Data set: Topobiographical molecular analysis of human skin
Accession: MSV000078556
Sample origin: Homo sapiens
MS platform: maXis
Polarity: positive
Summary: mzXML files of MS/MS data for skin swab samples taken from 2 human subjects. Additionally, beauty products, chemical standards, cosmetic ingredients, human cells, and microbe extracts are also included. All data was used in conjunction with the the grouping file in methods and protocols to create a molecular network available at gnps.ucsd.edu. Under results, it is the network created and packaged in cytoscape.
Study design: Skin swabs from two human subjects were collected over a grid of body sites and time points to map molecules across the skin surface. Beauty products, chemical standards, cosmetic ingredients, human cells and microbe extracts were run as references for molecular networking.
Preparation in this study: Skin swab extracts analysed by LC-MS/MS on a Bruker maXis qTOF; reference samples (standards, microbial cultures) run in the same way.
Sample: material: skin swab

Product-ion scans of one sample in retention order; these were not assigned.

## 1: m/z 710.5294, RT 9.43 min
ions = [(115.1116,3.6),(117.0903,1.9),(173.1528,4.6),(175.1308,1.1),(231.1954,3.4),(349.2568,1.1),(669.4673,2.9),(669.9733,1.6),(685.0150,1.0),(685.5154,1.4),(686.0200,2.4),(699.0317,3.6),(699.5365,1.4),(706.4717,4.1),(706.9720,7.7),(707.4731,8.9),(707.5460,88.0),(707.9824,5.1),(708.0487,100.0),(708.4628,1.5),(708.5496,40.6),(710.5270,37.6)]

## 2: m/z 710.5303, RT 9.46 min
ions = [(115.1102,4.4),(117.0891,4.0),(173.1535,8.0),(175.1295,1.9),(231.1948,2.3),(233.1726,1.8),(290.2401,1.6),(685.0201,1.5),(685.5220,1.8),(686.0161,1.6),(699.0284,3.5),(699.5322,2.3),(700.0295,1.5),(706.4766,3.9),(706.9727,9.4),(707.4728,9.4),(707.5462,100.0),(707.9769,3.8),(708.0485,97.2),(708.4814,1.3),(708.5494,46.9),(710.5259,37.1)]

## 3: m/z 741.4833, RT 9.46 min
ions = [(178.0845,5.1),(247.0492,7.2),(289.2388,4.2),(298.7357,4.8),(313.2089,4.4),(315.1224,5.3),(477.3091,4.2),(591.3602,5.8),(681.4780,4.4),(687.9878,4.8),(698.4867,100.0),(698.9884,72.9),(699.4927,44.4),(699.9860,16.9),(700.4893,9.0),(706.4717,9.7),(706.9796,5.3),(707.4843,4.8),(715.9607,11.6),(716.4531,5.5),(739.0511,8.1),(741.4797,43.2)]

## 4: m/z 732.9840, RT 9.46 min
ions = [(115.1090,9.0),(174.1611,4.5),(309.1301,4.5),(669.9534,5.6),(688.3790,4.5),(698.4843,100.0),(698.9173,5.8),(698.9853,56.0),(699.4874,39.0),(699.9910,17.0),(700.4955,9.5),(700.9604,4.5),(706.4683,4.8),(712.9825,13.2),(713.4896,6.2),(714.3865,5.0),(721.5203,5.0),(729.5448,11.8),(730.0410,5.2),(730.5457,11.9),(731.0303,6.7),(732.9761,35.3)]

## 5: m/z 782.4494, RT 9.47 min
ions = [(347.7609,1.4),(676.9405,1.6),(696.0148,2.2),(697.0024,4.0),(697.2455,2.2),(697.9821,2.3),(698.4864,100.0),(698.9880,62.8),(699.2454,2.1),(699.4883,35.5),(699.9882,15.1),(700.4834,2.9),(704.5005,1.9),(705.5159,1.5),(706.9634,2.5),(715.4583,1.7),(716.9581,2.4),(779.5665,1.6),(780.0700,2.6),(780.5471,1.5),(780.5864,2.7),(782.4490,2.1)]

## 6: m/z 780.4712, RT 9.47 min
ions = [(659.4620,1.8),(696.0087,13.8),(696.5094,15.3),(697.0059,6.8),(697.5001,4.6),(698.0190,1.7),(698.3352,1.4),(698.4868,100.0),(698.5978,1.5),(698.9893,73.6),(699.0981,1.9),(699.1676,1.7),(699.4872,32.7),(699.9918,13.1),(700.4896,5.5),(740.9782,1.8),(759.4452,1.5),(776.9364,1.8),(777.4383,2.4),(777.9327,2.9),(778.4261,2.2),(778.9399,1.9)]

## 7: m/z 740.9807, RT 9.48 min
ions = [(163.8774,4.5),(669.4637,7.1),(669.9543,5.2),(681.4621,9.7),(685.5126,5.9),(698.4866,100.0),(698.9858,89.3),(699.4870,50.1),(699.5585,6.4),(699.9883,16.4),(706.4788,6.0),(706.9666,9.3),(707.9698,6.4),(713.9752,7.6),(715.4568,11.1),(715.9592,7.1),(716.4661,15.5),(716.9541,4.8),(717.4637,4.7),(738.5477,7.8),(738.9555,6.4),(740.9730,94.8)]

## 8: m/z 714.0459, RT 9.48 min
ions = [(115.1091,7.8),(117.0899,8.6),(118.0949,9.2),(173.1537,23.5),(214.1555,34.1),(231.1954,16.7),(233.1718,15.7),(243.1722,13.9),(289.2356,7.1),(291.2133,9.6),(301.2183,7.1),(325.7489,6.1),(327.7615,8.0),(563.3748,5.9),(669.4674,5.9),(685.5283,7.6),(710.0246,42.5),(710.5247,99.0),(711.0268,100.0),(711.5241,40.8),(712.0215,14.5),(712.5330,12.9)]

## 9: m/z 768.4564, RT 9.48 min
ions = [(101.0974,5.7),(157.1161,5.7),(160.1021,6.7),(235.1584,5.7),(291.2099,5.2),(298.7424,5.2),(685.4814,6.0),(694.0259,7.6),(696.0155,10.5),(697.4167,6.9),(697.9524,5.5),(698.1276,7.4),(698.4843,100.0),(698.9858,83.8),(699.4912,31.4),(699.9867,24.0),(700.4894,8.1),(706.4783,7.4),(733.2054,5.5),(759.5425,6.0),(766.4774,8.3),(768.4498,11.7)]

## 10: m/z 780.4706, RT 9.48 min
ions = [(173.1516,1.9),(696.0082,11.9),(696.5059,12.0),(697.0096,10.1),(697.5189,4.6),(698.4849,100.0),(698.9872,76.2),(699.4871,33.5),(699.9893,10.9),(700.4866,4.9),(706.4738,3.1),(740.9703,3.4),(757.9348,1.8),(760.4578,1.7),(777.4357,2.5),(777.5201,2.1),(777.9364,2.0),(778.0379,2.2),(778.0924,1.9),(778.4301,1.9),(778.5403,2.1),(778.9193,2.2)]

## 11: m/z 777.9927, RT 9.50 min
ions = [(173.1484,3.0),(693.5281,8.3),(694.0298,5.2),(694.5317,5.1),(696.0079,21.4),(696.5068,10.4),(697.0124,4.6),(697.4932,3.8),(698.0077,2.1),(698.4857,100.0),(698.9107,2.7),(698.9877,84.1),(699.4877,21.1),(699.9936,7.8),(700.4857,2.4),(706.9758,2.2),(709.9818,2.0),(740.9786,2.4),(774.9658,2.1),(775.0577,8.1),(775.5597,2.6),(776.0617,6.0)]

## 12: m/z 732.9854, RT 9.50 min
ions = [(163.0083,5.4),(281.1340,5.0),(632.4500,5.2),(683.3701,5.0),(685.5265,10.0),(687.5031,5.4),(698.4861,100.0),(698.9847,63.3),(699.4886,39.8),(699.8661,5.8),(699.9398,5.4),(699.9942,15.0),(700.4877,6.2),(712.9754,21.3),(713.4705,9.4),(713.9799,7.7),(729.5438,5.6),(730.0413,12.9),(730.4522,5.8),(730.5244,10.4),(730.5889,5.4),(732.9838,24.0)]

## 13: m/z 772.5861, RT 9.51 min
ions = [(173.1514,10.4),(175.1305,15.3),(693.5298,44.6),(694.0338,22.6),(694.5323,12.1),(696.0132,61.6),(696.5123,40.4),(696.9997,10.2),(698.4833,100.0),(698.9903,72.6),(699.4863,49.4),(699.9891,13.6),(706.4822,17.5),(733.4489,14.7),(768.9511,13.0),(769.4466,30.8),(769.6646,9.9),(769.9464,14.1),(770.4489,11.0),(770.5518,13.6),(770.9556,20.9),(772.5811,64.7)]

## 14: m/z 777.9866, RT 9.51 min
ions = [(173.1560,2.8),(215.1587,2.9),(690.5043,3.0),(693.5273,4.4),(694.0370,11.1),(694.5307,3.4),(696.0067,18.8),(696.5117,18.9),(697.0201,11.1),(697.5181,2.8),(698.4873,100.0),(698.9878,85.6),(699.4912,25.1),(699.9918,11.7),(710.4781,3.3),(715.4573,2.9),(741.4850,2.7),(744.4470,2.9),(775.0570,4.2),(775.4784,2.9),(775.5544,10.7),(776.0577,4.4)]

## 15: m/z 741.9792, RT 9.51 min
ions = [(178.0793,5.3),(367.1404,5.5),(680.9399,6.8),(681.9607,5.7),(685.0134,5.2),(691.2778,5.0),(698.4894,100.0),(698.9045,5.7),(698.9885,73.4),(699.4908,48.7),(699.9924,15.5),(700.4860,7.8),(706.4781,9.0),(706.9757,5.9),(713.9726,5.7),(715.4651,6.5),(715.9592,10.0),(716.4473,7.2),(716.9440,11.6),(718.4525,7.9),(740.4636,5.5),(741.9807,25.3)]

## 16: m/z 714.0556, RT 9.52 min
ions = [(115.1109,4.2),(117.0890,4.9),(173.1532,7.2),(185.1325,2.6),(231.1914,3.2),(429.2892,2.7),(679.4834,2.7),(685.0172,15.5),(685.5201,15.5),(686.0233,6.0),(686.5206,3.1),(687.5059,5.2),(688.0008,6.0),(688.4897,5.9),(710.0263,65.9),(710.2719,2.9),(710.3302,2.8),(710.4435,5.3),(710.5271,100.0),(711.0286,70.9),(711.5303,48.1),(712.0388,8.8)]

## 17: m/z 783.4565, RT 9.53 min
ions = [(117.0910,2.0),(200.2375,2.1),(660.1512,2.2),(696.9995,2.4),(698.3098,3.4),(698.4026,3.3),(698.4867,100.0),(698.9880,94.7),(699.4904,43.9),(699.8795,3.8),(699.9924,18.6),(700.4858,4.8),(700.9957,2.1),(701.4498,2.2),(703.9974,3.8),(706.4663,3.6),(706.9729,4.4),(751.9618,2.1),(779.5907,2.1),(779.9182,2.7),(781.4575,2.8),(783.4633,3.4)]

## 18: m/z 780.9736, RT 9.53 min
ions = [(599.9584,1.8),(696.0068,11.1),(696.5115,16.1),(697.0066,9.0),(697.5076,4.7),(698.2993,1.7),(698.4859,100.0),(698.5938,2.6),(698.9060,2.1),(698.9861,91.7),(699.3647,1.9),(699.4881,45.4),(699.9885,19.0),(700.4865,2.8),(727.9579,1.7),(740.9689,1.7),(741.9673,1.9),(777.5369,2.9),(778.4236,3.5),(778.9252,2.4),(779.0270,2.6),(779.4318,3.5)]

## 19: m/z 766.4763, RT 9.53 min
ions = [(101.0915,6.4),(160.1071,10.3),(215.1695,6.1),(216.1735,6.7),(308.2638,7.0),(348.7700,6.1),(357.7719,7.0),(560.9210,6.4),(682.9905,6.4),(685.0652,6.4),(694.0308,9.5),(698.4849,99.2),(698.9871,100.0),(699.4938,36.9),(699.9848,13.4),(700.4989,9.8),(732.4744,6.4),(762.3781,7.5),(763.3391,6.4),(763.4296,7.0),(764.0619,13.7),(764.5732,9.8)]

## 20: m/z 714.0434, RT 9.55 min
ions = [(115.1103,2.9),(173.1516,5.2),(214.1556,3.4),(231.1959,3.2),(369.2629,2.2),(487.3291,2.2),(505.3493,2.2),(685.0179,5.4),(685.5222,8.2),(686.0237,4.1),(686.5195,4.3),(687.0173,2.7),(687.4943,4.1),(687.9966,4.9),(710.0235,37.8),(710.5261,100.0),(711.0262,62.0),(711.1448,2.3),(711.5279,35.4),(712.0311,7.1),(712.5320,5.2),(714.0454,8.2)]

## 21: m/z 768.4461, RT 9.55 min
ions = [(117.0887,6.5),(157.1223,5.8),(215.1635,4.5),(233.1715,7.4),(534.8246,5.2),(561.4149,4.5),(619.7090,4.8),(694.5524,5.2),(696.0120,10.6),(696.5121,5.8),(698.4878,93.1),(698.5906,5.4),(698.7557,5.2),(698.9868,100.0),(699.2341,4.5),(699.4871,26.7),(699.9937,11.1),(700.5001,6.7),(702.0338,4.6),(744.9228,8.9),(766.4690,16.7),(768.4366,18.2)]

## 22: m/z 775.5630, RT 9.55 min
ions = [(115.1104,4.6),(117.0894,5.0),(157.1207,7.6),(173.1519,8.4),(685.0333,5.5),(693.5314,16.7),(694.0288,12.7),(694.5343,10.3),(696.0032,55.6),(696.5092,23.5),(697.0085,20.2),(697.5153,10.1),(698.0175,6.2),(698.4860,100.0),(698.9886,50.5),(699.4875,25.0),(699.9916,8.0),(706.4791,4.7),(772.5767,19.2),(773.0779,30.4),(773.5746,16.3),(775.5574,21.4)]

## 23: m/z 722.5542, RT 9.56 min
ions = [(115.1101,8.5),(117.0891,9.1),(173.1521,16.6),(231.1938,3.5),(261.2086,3.3),(365.2793,3.4),(685.0243,8.7),(685.5229,3.8),(686.0242,9.4),(687.4904,4.3),(698.4888,9.8),(698.9812,5.6),(714.0305,6.7),(715.0378,4.0),(716.0613,4.1),(716.2284,3.5),(717.5044,3.5),(719.0083,4.0),(719.5225,5.3),(720.0359,4.0),(720.4838,3.4),(722.5521,100.0)]

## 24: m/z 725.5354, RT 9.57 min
ions = [(97.0782,4.3),(115.1098,10.1),(117.0888,9.4),(173.1532,8.3),(174.1549,7.3),(233.1754,7.3),(299.7329,4.8),(359.2664,4.2),(685.0020,5.2),(685.5162,5.5),(698.4818,29.7),(698.9868,29.4),(699.4859,9.2),(714.0397,5.6),(714.5337,11.1),(716.5097,4.6),(722.0551,5.3),(722.4769,5.5),(722.5532,100.0),(723.0541,98.2),(723.5562,46.4),(725.5287,39.4)]

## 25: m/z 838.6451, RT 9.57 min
ions = [(115.1099,10.4),(117.0888,9.2),(159.1381,8.8),(173.1528,31.9),(214.1437,9.2),(231.1915,13.9),(587.4888,9.6),(601.4347,8.8),(653.9490,9.6),(698.4872,65.7),(698.9837,35.8),(699.4944,17.9),(715.9491,8.8),(727.5101,13.5),(748.9606,15.9),(749.4831,10.4),(763.9543,10.4),(768.4340,9.6),(830.6235,10.4),(836.0199,12.7),(837.0452,9.2),(838.6351,100.0)]

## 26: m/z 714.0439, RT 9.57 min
ions = [(115.1099,3.8),(173.1535,8.7),(175.1324,2.6),(176.1291,2.5),(233.1711,8.3),(298.7418,2.7),(685.0215,21.7),(685.5199,5.4),(686.0195,5.2),(686.5144,3.9),(687.4910,3.9),(687.9949,5.1),(710.0254,42.4),(710.3651,3.7),(710.5267,100.0),(710.7584,2.7),(710.8619,3.7),(711.0273,91.7),(711.5245,48.3),(712.0299,11.2),(712.5352,6.8),(714.0385,16.1)]

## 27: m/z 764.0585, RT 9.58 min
ions = [(115.1116,9.2),(157.1274,6.6),(169.1184,6.3),(288.0631,6.8),(290.7317,6.8),(323.2956,9.5),(453.3368,6.8),(601.4055,7.1),(659.4770,6.6),(698.4857,100.0),(698.5709,10.5),(698.9855,46.3),(699.4929,42.6),(699.9856,9.5),(707.4745,7.6),(735.4413,6.8),(760.5730,6.6),(760.6838,8.2),(760.9545,7.1),(761.0494,16.6),(761.5358,25.5),(762.0379,8.7)]

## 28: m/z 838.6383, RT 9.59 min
ions = [(97.1037,7.7),(115.1114,29.6),(117.0913,17.4),(118.0892,7.1),(173.1526,31.8),(235.1158,8.0),(338.7403,10.3),(353.8380,7.1),(541.4020,7.7),(616.4968,7.4),(684.3006,8.4),(697.9822,8.7),(698.4843,41.8),(698.9836,23.8),(699.4939,13.5),(706.4749,9.6),(707.4636,9.0),(766.4185,8.0),(800.4343,10.6),(835.8668,7.7),(836.8879,11.3),(838.6374,100.0)]

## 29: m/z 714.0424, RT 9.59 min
ions = [(115.1106,6.3),(117.0887,5.6),(159.1360,3.3),(173.1527,10.2),(231.1944,3.2),(233.1757,4.9),(243.1764,9.3),(298.7412,4.3),(347.2773,4.0),(359.2590,3.7),(446.3078,3.4),(685.0150,8.3),(685.5176,8.6),(686.0165,5.1),(687.9871,3.4),(710.0219,33.9),(710.5256,100.0),(711.0265,71.0),(711.5284,31.2),(712.0252,10.2),(712.5368,3.5),(714.0416,22.7)]

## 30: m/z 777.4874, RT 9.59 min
ions = [(157.1205,6.4),(173.1526,7.8),(231.1942,4.0),(269.2431,4.2),(429.2799,4.1),(693.5307,12.3),(694.0340,8.8),(694.5345,5.2),(696.0093,36.2),(696.5072,24.9),(697.0151,23.1),(697.5178,6.7),(698.4862,100.0),(698.9870,84.1),(699.4860,39.2),(699.9896,10.4),(709.4880,4.2),(774.0881,4.0),(774.9828,3.7),(775.0558,26.8),(775.4785,5.3),(775.5561,31.3)]

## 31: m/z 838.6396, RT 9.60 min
ions = [(115.1097,6.6),(117.0907,11.9),(173.1534,16.2),(174.1584,7.2),(175.1367,8.7),(176.1370,5.3),(227.1993,9.2),(231.1929,14.9),(289.2351,6.8),(291.2150,5.1),(347.2752,6.8),(371.2332,6.6),(372.2585,4.7),(689.9810,4.7),(696.4877,5.7),(697.4742,6.2),(698.4830,22.6),(698.9880,18.9),(699.4854,10.2),(727.5030,8.7),(735.9968,5.5),(838.6344,100.0)]

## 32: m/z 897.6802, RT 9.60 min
ions = [(115.0722,11.3),(115.1122,21.1),(117.0893,21.9),(157.1203,8.1),(159.1370,9.8),(173.1514,37.1),(175.1324,29.5),(231.1948,20.9),(233.1741,32.2),(447.2884,10.6),(621.4147,12.5),(698.4867,27.5),(698.9830,19.4),(699.4894,16.2),(699.9919,11.3),(728.0006,15.0),(795.5453,9.1),(811.9581,8.1),(812.4485,9.6),(821.3757,7.9),(853.5948,7.9),(897.6741,100.0)]

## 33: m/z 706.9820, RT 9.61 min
ions = [(99.0813,4.6),(115.1108,12.9),(117.0906,15.2),(173.1520,24.5),(174.1564,4.2),(175.1316,4.8),(231.1940,7.8),(233.1758,4.4),(289.2361,5.8),(291.2140,3.5),(365.1336,4.6),(577.3594,3.0),(685.0146,7.4),(695.4826,8.4),(696.4938,2.9),(699.0324,7.3),(700.0410,7.1),(703.9943,94.4),(704.4977,100.0),(704.9982,56.0),(706.9746,56.7)]

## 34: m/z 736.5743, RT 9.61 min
ions = [(115.0745,7.9),(115.1094,9.3),(117.0915,13.6),(173.1531,5.5),(185.1344,5.5),(227.1955,13.2),(231.1941,5.3),(240.2251,5.3),(698.4834,72.2),(698.9864,41.1),(699.4887,17.3),(699.9887,7.3),(712.9737,6.3),(714.5374,7.5),(715.4545,6.7),(733.0158,29.3),(733.5123,40.5),(734.0132,19.9),(734.1128,5.5),(734.5289,10.2),(735.0240,7.1),(736.5683,100.0)]

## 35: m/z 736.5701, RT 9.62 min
ions = [(115.1109,4.8),(117.0911,2.5),(173.1505,5.5),(175.1286,2.5),(227.1995,4.5),(231.1948,3.4),(310.2776,2.2),(698.4866,13.4),(698.9818,7.3),(699.4858,5.4),(699.9827,3.9),(706.4780,3.1),(714.4791,2.5),(716.4520,2.1),(728.0484,4.5),(733.0149,20.8),(733.5187,26.7),(733.6270,2.3),(734.0201,13.9),(734.5183,7.2),(735.0214,6.8),(736.5674,100.0)]

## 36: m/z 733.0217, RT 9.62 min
ions = [(99.0766,4.4),(115.1105,8.8),(117.0883,14.8),(173.1534,14.8),(175.1315,8.0),(232.1982,4.4),(309.2745,4.6),(405.2579,3.8),(519.3247,4.0),(698.4816,35.9),(698.9901,26.6),(699.0980,3.8),(699.4931,18.1),(699.9894,6.3),(725.0189,5.6),(728.0448,4.4),(729.0148,30.3),(729.5146,13.7),(730.0148,9.0),(730.5351,8.0),(730.5976,6.1),(733.0165,100.0)]

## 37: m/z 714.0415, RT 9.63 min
ions = [(115.1110,14.7),(117.0906,16.3),(173.1531,24.6),(214.1551,5.8),(231.1945,19.9),(232.1979,5.5),(233.1728,11.1),(269.7172,17.7),(272.1939,5.8),(289.2353,7.3),(298.7386,15.3),(301.2177,5.2),(327.7589,11.3),(328.2580,5.7),(356.7813,11.9),(359.2638,4.8),(385.8013,5.4),(710.0250,5.2),(710.5264,15.0),(711.0293,10.8),(711.5267,5.1),(714.0393,100.0)]

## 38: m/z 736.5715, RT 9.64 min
ions = [(115.1125,3.4),(117.0907,2.1),(173.1534,8.4),(227.1992,4.2),(231.1945,2.2),(233.1715,1.3),(327.7567,1.2),(341.7696,1.2),(698.4796,2.9),(698.9865,2.0),(699.4931,1.6),(714.0380,2.2),(728.0508,3.7),(728.5538,1.4),(729.0455,1.5),(732.5872,1.3),(733.0162,19.2),(733.5157,26.4),(734.0169,17.8),(734.5197,9.8),(735.0148,1.5),(736.5677,100.0)]

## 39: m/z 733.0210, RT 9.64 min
ions = [(115.1119,7.5),(117.0899,5.1),(159.1376,3.3),(173.1517,15.4),(174.1549,3.8),(175.1300,3.3),(231.1922,4.2),(234.1718,3.4),(251.1674,3.6),(637.3845,3.4),(698.4907,9.0),(698.9937,11.0),(699.4892,6.5),(714.0406,3.8),(724.5082,3.9),(728.0551,4.7),(728.5102,3.6),(729.0142,28.7),(729.5153,18.9),(730.0176,10.1),(730.5624,3.2),(733.0168,100.0)]

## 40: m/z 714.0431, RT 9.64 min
ions = [(115.1109,14.3),(117.0895,10.9),(173.1528,40.0),(174.1573,5.4),(175.1330,8.8),(231.1946,21.2),(233.1729,18.3),(269.7192,13.3),(270.2203,5.8),(272.1971,5.3),(289.2346,9.1),(291.2171,4.9),(298.7401,18.8),(299.2410,5.5),(301.2163,6.5),(327.7598,13.5),(347.2772,5.1),(356.7801,9.5),(385.8033,6.0),(386.3023,5.8),(711.0292,9.1),(714.0382,100.0)]

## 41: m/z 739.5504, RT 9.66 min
ions = [(115.1110,3.6),(117.0903,4.1),(173.1533,5.5),(175.1338,1.4),(231.1931,1.5),(233.1761,1.2),(698.4916,1.2),(714.0438,2.1),(717.0080,1.0),(728.0504,2.2),(728.5524,2.2),(735.5002,2.7),(735.9979,7.3),(736.4947,7.9),(736.5671,100.0),(736.9979,5.5),(737.0715,80.0),(737.5017,1.9),(737.5742,39.3),(739.5472,17.9)]

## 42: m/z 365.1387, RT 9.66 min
ions = [(152.0994,5.9),(158.9621,9.8),(336.8914,6.9),(365.1339,100.0)]

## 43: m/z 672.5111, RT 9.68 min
ions = [(117.0937,11.9),(173.1533,31.3),(174.1612,19.1),(175.1340,11.0),(269.7141,17.4),(281.2466,26.7),(283.2616,24.6),(284.2710,14.0),(291.2103,9.7),(301.2153,11.4),(327.7578,9.7),(356.7803,11.9),(386.8063,10.6),(465.3431,10.6),(507.4016,11.9),(545.3930,11.0),(635.9835,9.7),(669.4654,52.5),(669.9683,25.4),(670.4637,15.3),(670.5090,12.3),(672.5081,100.0)]

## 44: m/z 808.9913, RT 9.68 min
ions = [(173.1517,2.3),(231.1853,2.5),(429.2791,2.1),(699.5038,2.4),(723.5613,2.3),(725.0319,22.6),(725.5311,21.1),(725.6135,2.5),(726.0338,9.3),(726.5287,7.3),(727.5092,100.0),(728.0088,60.2),(728.5123,46.3),(729.0096,14.9),(729.5134,5.7),(735.4777,2.6),(735.5101,3.0),(738.4946,2.4),(806.4615,4.5),(806.9520,3.2),(807.0521,2.6),(807.4474,3.8)]

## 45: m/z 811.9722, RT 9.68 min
ions = [(114.1029,1.8),(255.2263,1.7),(609.7432,1.9),(682.5654,1.7),(726.0228,2.7),(726.5335,5.3),(726.9950,1.7),(727.0529,2.9),(727.5082,100.0),(728.0107,84.0),(728.5129,40.3),(728.8310,1.8),(729.0111,18.9),(729.5112,5.5),(730.0131,2.4),(730.5227,1.8),(733.0201,2.8),(735.4908,2.3),(789.4583,1.7),(809.5283,1.9),(810.1253,2.3),(811.9675,5.7)]

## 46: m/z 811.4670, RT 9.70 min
ions = [(653.1213,1.9),(725.5256,3.2),(726.0279,5.4),(726.5294,1.9),(727.0059,1.8),(727.5078,100.0),(727.7128,1.7),(728.0099,79.9),(728.1702,1.7),(728.5124,53.7),(729.0123,16.7),(729.5097,8.1),(730.0168,2.5),(733.0240,3.0),(733.5106,3.4),(735.4869,3.5),(770.5068,2.6),(789.9763,1.9),(808.4648,2.2),(808.9598,2.6),(809.6000,2.2),(811.4568,4.3)]

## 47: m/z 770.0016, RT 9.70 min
ions = [(115.1124,7.6),(121.0350,5.1),(177.0646,4.2),(205.1429,4.6),(698.4952,5.4),(709.9932,5.1),(710.4915,5.4),(716.0484,4.2),(727.5085,100.0),(728.0106,99.3),(728.5129,44.1),(729.0144,12.2),(735.9904,9.8),(736.5102,8.8),(743.4949,5.7),(744.4806,9.5),(745.4785,11.3),(745.9697,6.1),(746.4729,4.4),(766.5624,6.2),(768.0721,8.4),(769.9980,68.3)]

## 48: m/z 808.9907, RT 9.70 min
ions = [(115.1125,2.0),(173.1519,2.3),(174.1569,2.1),(698.4845,2.1),(723.5599,2.1),(725.0316,29.9),(725.5338,20.2),(726.0333,15.7),(726.5319,4.5),(727.0332,3.0),(727.4200,3.7),(727.5084,100.0),(727.6483,3.2),(727.9243,3.2),(728.0107,66.4),(728.0934,3.0),(728.5120,45.2),(729.0123,12.7),(729.5143,2.7),(806.9581,4.8),(807.0657,2.3),(807.4601,2.2)]

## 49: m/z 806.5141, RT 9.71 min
ions = [(115.1093,3.2),(173.1500,3.5),(231.1930,2.4),(722.5516,9.4),(723.0535,8.9),(723.5512,6.2),(725.0276,25.9),(725.5302,20.8),(726.0312,8.6),(726.5321,7.0),(727.0196,2.8),(727.5063,100.0),(728.0092,91.4),(728.5093,29.6),(729.0109,13.9),(735.4941,2.4),(770.0001,3.4),(802.6033,5.1),(803.9827,2.9),(804.0808,2.9),(804.4973,3.3),(804.5697,5.4)]

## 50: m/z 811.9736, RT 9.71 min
ions = [(725.5316,2.2),(726.0255,1.9),(726.5195,2.1),(726.9916,2.9),(727.2627,2.4),(727.3656,2.0),(727.5066,100.0),(727.8882,2.1),(728.0091,88.7),(728.3261,2.3),(728.5101,47.1),(728.6805,1.8),(729.0128,20.4),(729.5098,7.2),(735.4934,4.2),(735.9933,2.8),(769.9862,2.2),(787.4633,1.9),(807.4517,1.8),(808.0676,1.8),(809.4996,1.8),(811.9639,7.8)]

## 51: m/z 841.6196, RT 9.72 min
ions = [(115.1100,9.5),(117.0918,5.6),(173.1536,19.1),(231.1925,9.3),(233.1779,5.4),(371.2432,5.6),(722.5469,4.6),(727.5072,49.6),(728.0093,32.5),(728.5069,19.1),(729.0142,7.3),(744.4616,5.6),(756.4978,5.7),(756.9983,4.8),(757.9915,4.6),(838.4333,4.6),(838.6356,76.7),(839.1358,100.0),(839.3370,5.2),(839.6406,45.3),(839.9572,5.3),(841.6124,55.2)]

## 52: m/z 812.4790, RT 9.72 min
ions = [(713.5062,1.7),(726.5366,1.7),(726.9232,1.8),(727.0316,2.0),(727.5069,98.9),(727.7723,2.2),(727.8478,1.6),(728.0081,100.0),(728.2400,2.2),(728.5099,48.3),(729.0115,14.0),(729.5124,5.2),(730.0048,1.6),(735.5060,4.3),(735.9980,3.0),(736.4955,2.0),(770.0049,1.8),(809.4533,2.1),(809.6025,1.8),(810.1018,2.2),(810.6207,1.7),(812.4836,16.9)]

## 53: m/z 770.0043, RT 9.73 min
ions = [(115.0730,5.0),(173.1563,4.8),(175.1262,4.8),(231.1982,5.4),(244.0734,5.2),(482.3645,4.6),(716.5096,4.8),(727.5067,100.0),(727.6057,5.0),(728.0065,86.5),(728.2587,9.7),(728.5126,55.2),(729.0081,17.1),(735.4885,20.6),(735.9821,13.5),(743.4917,10.1),(743.9894,5.6),(744.9750,7.3),(745.9829,10.5),(746.4680,11.1),(747.4860,6.5),(769.9968,54.8)]

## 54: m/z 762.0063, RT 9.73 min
ions = [(171.0551,5.3),(232.1222,4.6),(347.2674,5.5),(495.0134,4.8),(539.2798,5.0),(715.0422,5.7),(719.5089,5.7),(727.5079,100.0),(728.0097,66.1),(728.2928,4.6),(728.5077,30.5),(729.0096,18.3),(729.5317,6.5),(735.9771,5.3),(741.1289,4.6),(741.9963,14.9),(743.0060,5.5),(743.4741,7.8),(744.9796,6.5),(757.9882,9.9),(758.5546,5.9),(762.0026,24.6)]

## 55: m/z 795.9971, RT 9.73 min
ions = [(157.1215,7.4),(169.0794,4.7),(176.1368,4.3),(233.1714,4.9),(249.0747,4.1),(628.0116,4.3),(722.5500,6.2),(726.9944,4.3),(727.1606,6.8),(727.3174,5.2),(727.5060,100.0),(728.0073,50.3),(728.5031,47.4),(728.6703,4.9),(728.9055,4.7),(729.0081,10.3),(729.5225,6.2),(730.0210,7.6),(730.4938,5.2),(736.4868,4.3),(773.4676,4.5),(793.0779,5.6)]

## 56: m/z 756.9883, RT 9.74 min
ions = [(125.0905,4.4),(173.1521,7.3),(232.2010,4.4),(241.1903,4.0),(307.1125,4.4),(335.2142,4.0),(383.2435,3.8),(427.2610,3.8),(463.2445,4.4),(685.2984,3.8),(714.0424,4.0),(714.5299,6.3),(726.5228,4.4),(727.2143,4.2),(727.5057,100.0),(727.7186,4.4),(728.0071,49.0),(728.5074,19.6),(753.0515,7.1),(754.5365,5.0),(755.2081,5.0),(756.9867,17.3)]

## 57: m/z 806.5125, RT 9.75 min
ions = [(115.1115,3.3),(173.1516,8.0),(231.1959,4.0),(722.5516,15.1),(723.0521,14.1),(723.5510,9.6),(724.0561,2.9),(724.5592,3.4),(725.0309,26.2),(725.5262,28.2),(726.0309,14.6),(726.5273,3.0),(727.0312,3.3),(727.5047,100.0),(728.0080,81.5),(728.5093,26.8),(729.0071,14.7),(729.5118,4.5),(802.5954,3.5),(804.0717,5.5),(804.5800,8.0),(804.9800,3.4)]

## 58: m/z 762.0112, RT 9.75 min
ions = [(173.1553,3.6),(201.0850,3.6),(496.6606,3.9),(629.7421,4.6),(727.3986,5.7),(727.5063,91.9),(728.0078,100.0),(728.2087,3.9),(728.5101,46.4),(729.0094,28.3),(729.5187,13.5),(735.5028,6.3),(736.0189,5.2),(741.9880,16.2),(742.5066,8.5),(742.9868,5.4),(743.4937,5.7),(744.9718,3.6),(758.5092,4.0),(759.0622,4.2),(759.5803,9.0),(762.0062,25.9)]

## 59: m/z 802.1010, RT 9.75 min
ions = [(173.1517,23.2),(175.1330,14.3),(231.1899,12.2),(722.5526,58.6),(723.0515,57.6),(723.5546,17.4),(724.0554,10.7),(725.0269,69.5),(725.5305,47.4),(727.5071,100.0),(728.0094,78.9),(728.5115,24.2),(729.0198,29.2),(729.5152,11.2),(735.4941,18.0),(735.9863,11.7),(737.5093,11.2),(798.9671,16.4),(799.0585,11.5),(799.4875,21.6),(799.9805,10.7),(802.0991,40.6)]

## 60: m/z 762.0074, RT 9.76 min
ions = [(135.1168,3.0),(217.0688,2.9),(611.5355,3.1),(714.0507,2.9),(716.5440,3.0),(727.1883,3.5),(727.4227,4.1),(727.5079,100.0),(727.8908,2.9),(728.0087,73.4),(728.5102,46.6),(729.0127,11.9),(729.5084,5.3),(735.4943,4.1),(738.5016,3.6),(742.0010,8.5),(742.5087,8.2),(743.5151,6.1),(758.0019,4.2),(758.5703,8.3),(759.0515,6.2),(762.0023,23.1)]

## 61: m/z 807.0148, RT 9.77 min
ions = [(115.1088,2.4),(117.0909,3.6),(173.1524,2.4),(231.1914,2.6),(722.5492,10.3),(723.0522,17.5),(723.5538,4.6),(725.0281,39.8),(725.5306,26.9),(726.0343,12.7),(726.5282,6.5),(727.5075,100.0),(728.0084,91.6),(728.5104,38.7),(729.0146,18.2),(729.5130,5.0),(735.4901,3.2),(738.9933,3.1),(770.5009,3.0),(804.0757,4.3),(804.5810,6.2),(805.0712,3.1)]

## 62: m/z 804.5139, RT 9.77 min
ions = [(115.1117,12.7),(117.0885,7.0),(173.1505,9.0),(175.1317,6.5),(722.5519,49.8),(723.0513,20.5),(723.5546,13.8),(724.0517,7.0),(725.0286,82.3),(725.5317,70.0),(726.0305,25.0),(726.5317,25.3),(727.0269,6.5),(727.5048,100.0),(728.0074,90.3),(728.5123,27.5),(729.0065,15.2),(735.4882,12.0),(770.0083,7.7),(801.6003,33.5),(802.0975,40.7),(802.5989,15.7)]

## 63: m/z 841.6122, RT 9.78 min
ions = [(115.0724,4.9),(115.1107,8.8),(117.0894,6.9),(173.1535,11.0),(175.1315,5.7),(231.1944,10.8),(311.2231,4.2),(369.2572,4.9),(727.5068,22.6),(728.0106,32.5),(728.5107,16.0),(729.0115,8.3),(769.9907,10.0),(771.0107,5.0),(833.1144,4.3),(838.6347,60.7),(838.9880,4.6),(839.1346,100.0),(839.2418,4.7),(839.6382,59.7),(839.9549,7.6),(841.6174,73.4)]
